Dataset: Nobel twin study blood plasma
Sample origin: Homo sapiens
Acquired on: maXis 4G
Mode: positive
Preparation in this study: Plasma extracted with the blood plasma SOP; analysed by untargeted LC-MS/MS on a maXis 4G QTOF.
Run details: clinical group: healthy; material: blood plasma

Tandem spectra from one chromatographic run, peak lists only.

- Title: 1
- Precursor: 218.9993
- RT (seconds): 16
(80.932,9), (82.935,100), (85.018,16), (90.965,60), (104.092,29), (116.023,9), (129.022,10), (160.016,35), (162.030,18), (177.035,19),
(182.090,12), (183.090,9), (203.016,9), (217.080,10)

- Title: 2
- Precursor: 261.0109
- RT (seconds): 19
(80.947,100), (82.945,23), (143.032,3), (203.016,3), (203.052,54), (221.062,4)

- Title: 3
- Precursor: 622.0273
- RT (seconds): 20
(80.948,5), (164.919,5), (176.065,8), (191.043,6), (203.052,19), (204.057,4), (210.050,4), (258.813,9), (270.937,5), (457.996,4),
(477.991,6), (540.002,11), (558.013,6), (622.029,100)

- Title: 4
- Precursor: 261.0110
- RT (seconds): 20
(80.948,92), (82.945,15), (83.023,4), (86.093,5), (135.003,12), (140.032,4), (142.936,4), (143.031,6), (167.062,3), (175.045,4),
(203.052,100), (225.033,4), (226.037,3), (244.126,3)

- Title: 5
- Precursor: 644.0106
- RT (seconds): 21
(82.947,10), (134.999,18), (149.019,10), (164.916,14), (174.010,7), (176.065,18), (191.038,9), (196.866,8), (203.052,28), (226.046,11),
(234.977,9), (308.879,7), (387.109,7), (644.008,100)

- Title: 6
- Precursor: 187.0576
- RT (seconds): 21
(84.079,22), (84.960,39), (100.075,48), (106.024,25), (115.060,19), (117.070,24), (126.092,40), (127.029,20), (132.066,16), (141.958,18),
(144.074,18), (146.057,87), (147.059,24), (187.059,100)

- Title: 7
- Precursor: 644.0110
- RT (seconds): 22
(135.004,30), (162.053,5), (164.925,13), (176.064,7), (180.890,7), (191.078,11), (194.023,6), (203.053,37), (210.053,8), (220.062,7),
(226.045,8), (280.835,7), (353.016,8), (644.012,100)

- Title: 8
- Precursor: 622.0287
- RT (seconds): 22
(135.005,5), (162.047,4), (191.039,3), (203.054,8), (226.050,6), (227.924,6), (245.939,5), (248.916,5), (289.939,5), (329.961,5),
(393.978,4), (415.971,4), (540.002,12), (622.030,100)

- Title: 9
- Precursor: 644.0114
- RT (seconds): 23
(120.003,9), (135.001,15), (149.020,7), (164.920,23), (176.068,14), (191.040,18), (203.056,37), (249.056,6), (254.827,7), (289.034,8),
(424.986,8), (427.059,7), (440.789,7), (644.012,100)

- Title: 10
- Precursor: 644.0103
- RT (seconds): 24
(135.003,11), (164.919,13), (176.063,6), (188.037,5), (191.036,7), (203.049,12), (220.072,7), (226.051,8), (234.981,5), (242.013,9),
(249.035,4), (324.108,4), (508.768,4), (644.010,100)

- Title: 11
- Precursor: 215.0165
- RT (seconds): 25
(80.948,15), (82.941,10), (83.019,14), (86.098,17), (127.033,22), (128.941,8), (132.103,12), (140.907,20), (149.015,8), (154.079,23),
(167.000,7), (190.015,9), (192.996,12), (215.018,100)

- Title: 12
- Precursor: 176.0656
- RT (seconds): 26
(112.088,9), (113.073,10), (114.107,13), (116.070,17), (119.003,8), (130.098,19), (131.090,11), (132.078,10), (134.927,11), (158.095,14),
(159.071,14), (165.064,19), (173.049,9), (176.066,100)

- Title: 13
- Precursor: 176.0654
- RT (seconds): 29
(88.990,7), (116.070,17), (119.002,5), (119.997,8), (130.094,10), (133.927,8), (141.069,9), (151.044,9), (158.004,6), (158.056,6),
(158.091,14), (159.058,5), (159.080,12), (176.066,100)

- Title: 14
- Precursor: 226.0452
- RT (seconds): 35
(97.016,12), (97.033,12), (104.992,14), (110.973,13), (112.989,10), (113.968,16), (120.078,11), (128.983,10), (131.976,15), (143.996,11),
(166.092,28), (167.067,14), (192.999,15), (226.045,100)

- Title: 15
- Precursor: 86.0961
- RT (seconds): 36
(84.960,3), (86.059,13), (86.096,100)

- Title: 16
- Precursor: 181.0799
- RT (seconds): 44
(84.958,21), (97.971,25), (110.975,17), (113.958,18), (124.051,18), (129.963,15), (136.077,46), (139.010,13), (139.962,24), (141.961,100),
(157.909,16), (157.975,26), (159.968,79), (165.053,15)

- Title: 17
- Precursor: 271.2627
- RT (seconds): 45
(93.069,18), (97.061,20), (99.084,18), (102.972,17), (116.954,18), (155.002,17), (181.979,21), (195.021,21), (195.100,18), (210.049,19),
(222.045,18), (248.961,20), (252.094,18), (271.267,100)

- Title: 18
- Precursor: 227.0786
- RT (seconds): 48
(75.042,24), (96.006,23), (111.079,20), (120.083,57), (125.094,19), (131.975,25), (148.076,22), (161.014,20), (166.047,18), (166.085,100),
(167.070,18), (167.910,20), (194.134,18), (227.081,68)

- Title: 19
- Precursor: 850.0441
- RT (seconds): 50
(138.055,16), (169.064,12), (176.064,14), (236.021,13), (246.925,17), (249.895,17), (263.085,15), (351.913,14), (610.793,12), (639.579,14),
(675.995,15), (807.996,100), (808.997,17), (850.037,17)

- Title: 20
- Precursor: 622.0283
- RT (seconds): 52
(227.926,3), (229.919,3), (267.939,4), (269.939,2), (287.948,3), (311.949,3), (331.952,3), (333.953,3), (393.961,2), (415.968,3),
(477.989,3), (540.001,10), (558.011,3), (622.027,100)

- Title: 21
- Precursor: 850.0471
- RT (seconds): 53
(80.947,15), (188.957,7), (194.019,8), (203.059,12), (238.967,9), (250.907,8), (250.974,7), (334.929,8), (341.964,8), (410.994,7),
(565.777,8), (807.998,100), (808.998,13), (850.056,17)

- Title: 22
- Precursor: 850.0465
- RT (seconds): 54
(115.035,22), (161.019,14), (175.988,17), (245.932,14), (246.923,14), (247.934,21), (276.967,15), (425.924,15), (494.857,14), (563.929,14),
(563.975,16), (643.999,15), (808.005,100), (809.016,16)

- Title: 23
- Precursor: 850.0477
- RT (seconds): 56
(175.983,16), (194.020,8), (203.049,8), (216.956,10), (232.916,11), (267.013,8), (299.934,8), (320.911,9), (329.982,10), (436.970,8),
(523.950,9), (675.983,21), (808.002,100), (809.004,23)

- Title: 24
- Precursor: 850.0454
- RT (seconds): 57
(203.054,10), (232.995,10), (392.994,10), (421.954,13), (431.106,13), (455.823,11), (460.002,13), (467.993,11), (527.937,12), (620.870,10),
(623.281,10), (695.985,12), (771.653,11), (808.008,100)

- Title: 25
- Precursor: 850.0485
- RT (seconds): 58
(82.944,13), (175.984,14), (204.054,13), (227.930,24), (228.917,17), (235.126,14), (243.056,13), (245.938,25), (431.949,13), (563.968,14),
(611.141,15), (807.996,100), (809.000,19), (850.046,24)

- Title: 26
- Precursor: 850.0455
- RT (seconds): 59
(183.952,12), (203.054,20), (210.899,9), (227.925,10), (231.070,11), (256.968,9), (303.246,11), (349.979,10), (402.385,10), (406.985,9),
(470.915,9), (543.958,9), (808.000,100), (809.028,22)

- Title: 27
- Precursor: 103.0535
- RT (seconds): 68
(77.964,2), (84.960,12), (85.027,6), (89.020,4), (95.032,3), (103.054,100)

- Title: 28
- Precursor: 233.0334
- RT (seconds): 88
(84.959,100), (100.969,26), (125.984,23), (143.995,17), (144.959,32), (144.997,17), (145.022,15), (162.969,27), (166.990,14), (181.035,14),
(190.965,20), (207.019,18), (217.039,15), (217.106,17)

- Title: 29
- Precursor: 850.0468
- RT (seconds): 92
(173.994,18), (175.988,25), (227.927,22), (246.919,22), (370.943,16), (406.914,15), (459.899,17), (501.983,15), (544.962,27), (546.786,16),
(631.948,15), (806.997,20), (807.997,100), (809.001,38)

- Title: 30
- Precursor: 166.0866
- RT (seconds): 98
(84.959,16), (102.967,11), (103.047,10), (105.004,10), (110.035,12), (111.037,12), (118.924,10), (118.941,22), (120.081,100), (121.067,12),
(122.086,14), (128.986,10), (144.008,15), (166.087,60)

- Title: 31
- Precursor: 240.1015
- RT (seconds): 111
(95.086,12), (114.982,10), (115.002,15), (132.996,10), (135.002,9), (139.961,13), (141.957,9), (181.084,10), (195.076,11), (195.112,10),
(198.046,13), (212.111,9), (219.016,10), (240.100,100)

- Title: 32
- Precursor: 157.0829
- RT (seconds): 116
(112.106,25), (115.962,20), (115.982,37), (116.972,25), (117.021,21), (117.052,22), (121.987,21), (130.065,25), (132.083,100), (133.973,25),
(135.944,25), (141.094,39), (142.068,26), (157.082,64)

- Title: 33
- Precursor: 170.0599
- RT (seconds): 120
(84.959,11), (85.064,7), (109.091,8), (110.974,8), (115.053,13), (116.059,7), (123.080,7), (124.076,7), (130.091,9), (136.000,9),
(142.067,19), (146.033,7), (151.084,11), (170.062,100)

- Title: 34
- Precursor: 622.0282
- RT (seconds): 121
(130.063,4), (146.061,5), (188.070,9), (205.100,5), (210.921,4), (212.913,6), (228.911,4), (267.937,5), (290.922,4), (353.956,5),
(413.976,4), (540.007,13), (558.011,7), (622.029,100)

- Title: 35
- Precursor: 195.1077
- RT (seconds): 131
(95.013,32), (132.066,41), (133.088,34), (135.043,100), (136.054,40), (136.071,37), (137.100,37), (138.065,64), (139.124,33), (151.028,35),
(155.972,32), (159.060,38), (181.068,34), (182.074,40)

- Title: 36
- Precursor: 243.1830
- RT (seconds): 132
(85.066,12), (97.971,11), (102.091,16), (123.118,29), (141.087,12), (141.956,18), (143.006,13), (147.053,11), (159.971,11), (174.989,11),
(193.141,100), (197.137,15), (201.133,11), (243.182,37)

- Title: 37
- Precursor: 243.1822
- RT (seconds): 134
(85.025,16), (103.046,18), (129.066,18), (130.050,19), (131.971,19), (137.078,14), (159.967,15), (170.069,13), (181.085,18), (182.072,13),
(193.136,60), (198.122,16), (215.152,16), (243.185,100)

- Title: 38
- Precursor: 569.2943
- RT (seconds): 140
(84.080,15), (110.069,13), (128.892,15), (130.089,15), (229.074,14), (247.093,15), (321.163,19), (360.944,14), (383.951,18), (415.893,14),
(440.217,18), (441.469,14), (531.071,19), (569.298,100)

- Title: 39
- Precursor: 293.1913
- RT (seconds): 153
(82.075,13), (102.092,42), (117.067,12), (123.152,14), (129.022,21), (158.924,11), (189.027,12), (193.134,46), (195.050,12), (202.105,50),
(203.115,16), (208.070,13), (265.166,12), (293.187,100)

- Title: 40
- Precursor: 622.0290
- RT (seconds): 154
(225.924,4), (227.926,5), (229.920,5), (245.938,5), (246.918,8), (247.934,7), (267.936,4), (289.944,5), (311.944,4), (393.972,7),
(477.988,5), (540.001,10), (541.019,4), (622.029,100)

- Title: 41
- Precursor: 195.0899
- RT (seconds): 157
(76.971,7), (97.066,8), (135.049,8), (135.118,7), (138.066,14), (138.104,7), (147.004,10), (150.951,12), (151.059,13), (160.968,10),
(162.020,10), (169.137,7), (171.064,8), (195.090,100)

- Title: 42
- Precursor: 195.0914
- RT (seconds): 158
(90.947,6), (95.017,8), (123.042,10), (134.937,6), (135.043,20), (137.964,9), (139.070,6), (149.012,7), (160.010,7), (165.009,11),
(181.042,9), (184.997,11), (193.038,8), (195.090,100)

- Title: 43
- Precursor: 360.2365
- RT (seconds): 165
(106.088,26), (110.071,15), (143.040,15), (144.100,15), (146.117,54), (156.890,15), (183.063,15), (230.114,22), (261.133,19), (301.076,100),
(302.079,30), (314.038,15), (338.022,17), (360.240,71)

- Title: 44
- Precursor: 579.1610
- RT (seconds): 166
(83.025,11), (180.891,10), (218.115,12), (234.935,10), (235.053,9), (235.731,10), (248.107,10), (301.075,100), (302.073,20), (322.168,11),
(351.139,11), (403.033,12), (427.059,11), (473.665,9)

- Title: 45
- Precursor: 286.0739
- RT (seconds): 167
(121.077,10), (194.090,3), (198.027,4), (205.072,6), (208.868,3), (209.098,6), (222.098,14), (227.120,3), (233.070,3), (243.078,3),
(250.094,14), (251.099,4), (256.067,4), (286.076,100)

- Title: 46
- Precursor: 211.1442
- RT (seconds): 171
(81.069,7), (84.963,6), (92.903,6), (110.059,7), (116.000,8), (118.077,8), (119.085,7), (139.004,8), (151.007,7), (155.071,7),
(182.909,7), (183.147,13), (194.119,7), (211.146,100)

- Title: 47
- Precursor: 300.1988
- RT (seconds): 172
(81.070,5), (99.043,7), (102.092,26), (123.115,19), (159.064,9), (193.139,100), (194.145,3), (202.107,20), (216.123,19), (242.142,3),
(300.199,97)

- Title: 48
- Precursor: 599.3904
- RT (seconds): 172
(85.083,14), (103.097,14), (128.896,11), (159.063,10), (192.858,10), (216.123,16), (226.071,10), (385.273,13), (396.891,11), (516.836,10),
(519.502,11), (520.923,10), (597.562,10), (599.388,100)

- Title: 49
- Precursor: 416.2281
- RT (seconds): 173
(123.115,15), (159.064,12), (176.096,10), (202.106,21), (216.124,64), (231.108,10), (242.082,12), (255.010,10), (258.831,10), (272.006,10),
(292.900,10), (293.680,13), (389.006,11), (416.231,100)

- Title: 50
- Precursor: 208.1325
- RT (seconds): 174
(75.047,42), (95.974,29), (121.950,37), (140.077,42), (147.022,28), (150.936,30), (153.142,38), (167.029,32), (177.098,30), (179.005,54),
(180.010,38), (180.130,29), (191.070,75), (208.136,100)

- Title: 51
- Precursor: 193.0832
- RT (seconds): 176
(100.928,12), (121.103,11), (128.970,14), (135.045,40), (135.118,16), (138.065,11), (139.986,19), (140.980,16), (150.019,14), (150.935,14),
(160.020,14), (168.906,12), (190.126,14), (193.084,100)

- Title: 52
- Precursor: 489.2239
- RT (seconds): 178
(110.070,35), (120.078,8), (122.069,5), (147.066,8), (212.113,9), (257.137,33), (285.133,63), (286.134,15), (298.168,5), (352.161,10),
(369.013,6), (453.203,6), (471.191,5), (489.226,100)

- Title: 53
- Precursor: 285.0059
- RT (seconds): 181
(117.056,11), (143.074,22), (164.062,8), (169.050,19), (187.064,11), (189.115,11), (222.985,11), (223.969,13), (225.970,69), (226.973,10),
(256.825,13), (259.011,8), (265.981,25), (267.980,100)

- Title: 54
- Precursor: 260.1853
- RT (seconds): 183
(85.013,15), (85.027,34), (141.956,7), (144.099,7), (148.900,11), (201.109,15), (209.015,7), (225.116,10), (228.135,7), (237.021,8),
(242.009,8), (243.013,7), (243.121,7), (260.187,100)

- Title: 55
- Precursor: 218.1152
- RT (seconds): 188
(83.047,13), (84.958,10), (98.985,9), (127.075,11), (136.954,11), (136.988,9), (152.898,9), (162.004,9), (171.081,12), (173.036,14),
(173.082,18), (188.971,9), (191.025,9), (218.113,100)

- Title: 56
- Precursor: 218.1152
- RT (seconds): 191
(95.083,9), (115.955,10), (135.973,10), (145.053,13), (149.012,10), (153.947,7), (153.964,8), (158.994,8), (173.075,14), (188.001,9),
(191.050,12), (191.233,10), (201.093,10), (218.116,100)

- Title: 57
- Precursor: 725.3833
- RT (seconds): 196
(129.101,16), (170.058,9), (173.132,10), (239.117,13), (253.169,10), (253.940,10), (323.185,15), (395.213,9), (480.748,9), (483.257,9),
(524.254,9), (524.758,10), (640.638,10), (725.383,100)

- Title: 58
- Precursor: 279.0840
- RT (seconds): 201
(97.066,8), (121.098,10), (121.993,8), (153.177,7), (189.008,8), (205.079,7), (212.965,8), (217.080,9), (236.012,8), (244.028,7),
(247.144,10), (254.960,10), (261.075,16), (279.086,100)

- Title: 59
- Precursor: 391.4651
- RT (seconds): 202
(86.096,100), (87.100,22), (110.070,9), (130.066,9), (132.100,25), (142.126,6), (143.088,7), (144.082,7), (193.108,9), (193.141,13),
(231.050,7), (277.100,6), (323.181,7), (347.228,9)

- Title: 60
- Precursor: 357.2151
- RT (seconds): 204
(99.043,27), (121.092,27), (123.082,18), (143.092,38), (159.061,24), (180.136,21), (216.120,64), (216.156,20), (237.106,23), (250.155,100),
(268.137,21), (295.196,26), (297.039,19), (357.215,48)

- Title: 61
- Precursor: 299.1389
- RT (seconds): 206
(129.055,16), (136.932,18), (198.119,26), (208.975,17), (225.169,22), (240.121,26), (253.135,21), (254.148,19), (255.138,18), (257.126,24),
(271.146,33), (272.148,16), (277.001,17), (299.143,100)

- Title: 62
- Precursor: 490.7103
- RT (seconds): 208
(110.072,32), (132.103,20), (159.092,19), (222.110,20), (297.113,19), (339.996,26), (341.995,19), (347.112,22), (349.113,27), (370.203,20),
(434.169,45), (457.171,20), (464.999,21), (490.710,100)

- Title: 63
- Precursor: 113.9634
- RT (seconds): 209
(90.946,16), (93.972,19), (113.965,100)

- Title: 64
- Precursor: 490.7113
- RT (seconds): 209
(110.071,23), (162.908,12), (267.121,12), (284.099,14), (340.123,14), (352.185,14), (355.132,18), (388.031,14), (388.959,12), (411.657,12),
(422.692,17), (449.088,15), (478.159,15), (490.718,100)

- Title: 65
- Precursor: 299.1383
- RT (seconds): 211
(191.154,12), (194.929,10), (214.016,12), (223.123,10), (224.092,12), (228.175,11), (229.130,11), (240.135,13), (241.125,10), (248.126,12),
(259.088,10), (271.149,11), (282.126,12), (299.141,100)

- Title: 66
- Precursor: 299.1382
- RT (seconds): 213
(109.100,9), (111.081,10), (136.930,12), (170.097,9), (171.080,15), (190.923,12), (195.064,9), (211.077,15), (238.107,10), (239.120,17),
(240.124,16), (252.040,11), (296.999,9), (299.140,100)

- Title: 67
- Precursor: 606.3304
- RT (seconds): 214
(86.096,15), (130.065,14), (155.079,9), (225.181,10), (253.173,10), (361.694,10), (380.925,10), (427.121,11), (475.220,17), (531.775,13),
(532.277,11), (532.788,10), (540.796,17), (606.329,100)

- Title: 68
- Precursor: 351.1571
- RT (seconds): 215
(121.075,11), (147.060,15), (163.089,15), (178.014,11), (190.085,14), (191.081,15), (193.092,12), (205.095,27), (216.105,14), (275.096,12),
(299.023,17), (333.145,14), (349.094,12), (351.157,100)

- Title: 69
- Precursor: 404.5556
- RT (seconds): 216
(86.096,100), (87.096,23), (132.103,30), (137.081,14), (159.090,17), (170.063,12), (211.155,14), (225.172,20), (232.932,12), (242.191,20),
(243.111,12), (251.081,13), (322.837,17), (396.192,18)

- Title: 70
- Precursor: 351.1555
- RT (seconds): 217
(111.047,9), (161.073,9), (162.091,10), (163.089,22), (174.988,9), (184.057,8), (188.070,14), (190.089,14), (205.100,42), (206.123,8),
(241.088,9), (292.082,8), (308.984,11), (351.156,100)

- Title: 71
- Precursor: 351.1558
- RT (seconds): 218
(164.098,9), (174.090,7), (177.107,12), (187.086,12), (188.072,10), (191.081,15), (205.097,16), (206.104,8), (207.104,10), (227.119,7),
(233.053,7), (282.073,7), (293.150,7), (351.151,100)

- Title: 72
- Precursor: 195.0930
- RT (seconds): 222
(83.021,40), (110.073,18), (115.057,20), (123.079,19), (128.048,28), (135.019,50), (135.045,45), (138.065,54), (147.011,18), (153.092,34),
(167.016,19), (172.975,26), (188.992,21), (195.092,100)

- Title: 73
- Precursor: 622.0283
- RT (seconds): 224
(212.913,4), (223.936,4), (225.932,4), (226.912,4), (227.923,4), (243.940,4), (248.915,3), (269.936,4), (289.942,11), (311.947,3),
(323.039,3), (331.954,5), (539.994,5), (622.028,100)

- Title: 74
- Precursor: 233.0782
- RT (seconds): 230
(84.959,7), (109.064,6), (115.075,7), (118.996,12), (139.008,7), (142.088,7), (175.115,8), (193.120,10), (211.125,17), (213.094,9),
(220.130,17), (222.139,8), (227.954,8), (233.080,100)

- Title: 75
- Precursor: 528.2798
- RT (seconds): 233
(86.097,100), (110.073,12), (132.103,48), (166.062,40), (170.060,13), (245.187,17), (251.154,25), (299.071,9), (348.148,8), (383.181,8),
(397.181,22), (397.688,10), (406.693,16), (479.125,9)

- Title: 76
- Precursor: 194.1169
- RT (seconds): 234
(107.047,11), (116.078,16), (122.048,11), (135.043,30), (136.046,11), (138.068,21), (143.073,12), (147.063,11), (149.064,13), (153.002,12),
(159.020,10), (160.056,9), (181.117,16), (194.119,100)

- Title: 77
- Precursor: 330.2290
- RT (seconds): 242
(197.074,35), (198.077,19), (202.109,14), (213.099,20), (226.073,53), (227.113,16), (229.099,23), (239.083,16), (240.084,21), (241.095,100),
(255.112,20), (283.110,88), (301.119,76), (330.230,16)

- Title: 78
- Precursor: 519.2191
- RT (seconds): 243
(199.024,36), (217.033,14), (284.962,16), (332.851,14), (343.189,100), (344.202,21), (355.040,12), (355.136,12), (367.182,13), (416.055,22),
(423.796,12), (431.123,17), (507.502,24), (519.215,99)

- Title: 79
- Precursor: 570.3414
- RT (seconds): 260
(104.107,34), (184.073,65), (291.904,16), (310.016,16), (327.993,20), (329.122,20), (394.265,16), (407.200,15), (440.052,17), (536.608,22),
(552.334,15), (567.313,17), (568.246,16), (570.345,100)

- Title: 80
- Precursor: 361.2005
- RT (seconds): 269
(83.075,4), (163.112,12), (167.070,4), (190.057,4), (202.073,4), (222.943,3), (223.149,4), (225.129,3), (241.152,4), (259.965,3),
(345.200,3), (347.181,4), (359.217,4), (361.200,100)

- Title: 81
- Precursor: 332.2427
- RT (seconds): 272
(85.028,10), (145.048,5), (148.954,3), (153.123,4), (164.078,3), (165.094,5), (170.082,3), (198.082,3), (200.128,3), (204.075,3),
(255.154,3), (273.156,3), (316.202,3), (332.245,100)

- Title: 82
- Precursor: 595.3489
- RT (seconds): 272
(184.074,65), (242.965,19), (258.104,29), (261.054,19), (287.889,21), (340.220,19), (345.181,70), (373.711,20), (470.280,19), (574.322,19),
(575.312,20), (592.322,47), (593.318,39), (595.349,100)

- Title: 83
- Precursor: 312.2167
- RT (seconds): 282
(81.067,5), (85.027,65), (98.973,6), (126.064,5), (146.992,6), (149.056,5), (177.024,8), (212.097,7), (237.091,8), (243.215,5),
(246.075,7), (249.031,5), (253.139,6), (312.218,100)

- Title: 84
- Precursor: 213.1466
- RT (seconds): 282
(83.873,17), (98.972,14), (113.057,11), (123.080,12), (131.933,13), (137.097,12), (149.942,15), (164.058,12), (171.115,11), (177.099,13),
(194.116,12), (195.091,22), (197.014,15), (213.146,100)

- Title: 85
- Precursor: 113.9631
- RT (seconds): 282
(83.953,12), (90.942,4), (97.992,14), (100.028,17), (111.969,9), (112.027,10), (113.961,100)

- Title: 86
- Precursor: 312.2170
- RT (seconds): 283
(82.069,5), (85.029,22), (123.118,7), (177.030,7), (182.029,8), (202.107,7), (212.999,5), (227.759,5), (255.110,7), (263.155,6),
(265.181,6), (279.048,5), (285.199,5), (312.218,100)

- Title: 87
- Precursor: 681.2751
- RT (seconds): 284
(197.108,14), (239.118,15), (286.139,16), (299.143,100), (300.151,19), (301.157,15), (429.171,64), (430.165,27), (430.196,11), (431.166,16),
(480.753,16), (530.198,14), (649.251,15), (663.270,13)

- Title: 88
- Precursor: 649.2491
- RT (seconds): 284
(165.071,13), (212.919,15), (238.103,19), (253.136,15), (267.958,15), (281.127,37), (299.139,42), (301.124,24), (325.084,18), (325.116,100),
(329.213,15), (532.237,14), (631.240,39), (649.254,91)

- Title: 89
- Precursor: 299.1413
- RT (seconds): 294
(117.951,15), (137.097,16), (167.066,17), (179.068,29), (193.047,17), (205.971,16), (221.118,39), (225.073,27), (227.071,17), (239.119,29),
(240.127,29), (241.085,15), (250.112,16), (299.137,100)

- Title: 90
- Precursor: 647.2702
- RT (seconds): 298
(243.110,32), (253.099,35), (255.111,33), (283.103,30), (299.141,73), (301.127,29), (303.134,32), (313.115,38), (315.136,31), (329.147,61),
(331.127,34), (526.325,31), (629.253,29), (647.279,100)

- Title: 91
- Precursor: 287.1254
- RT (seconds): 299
(85.026,15), (95.088,18), (133.099,16), (142.955,18), (144.016,14), (149.090,13), (164.050,17), (177.095,19), (187.027,13), (238.046,15),
(255.990,13), (266.040,19), (285.299,14), (287.128,100)
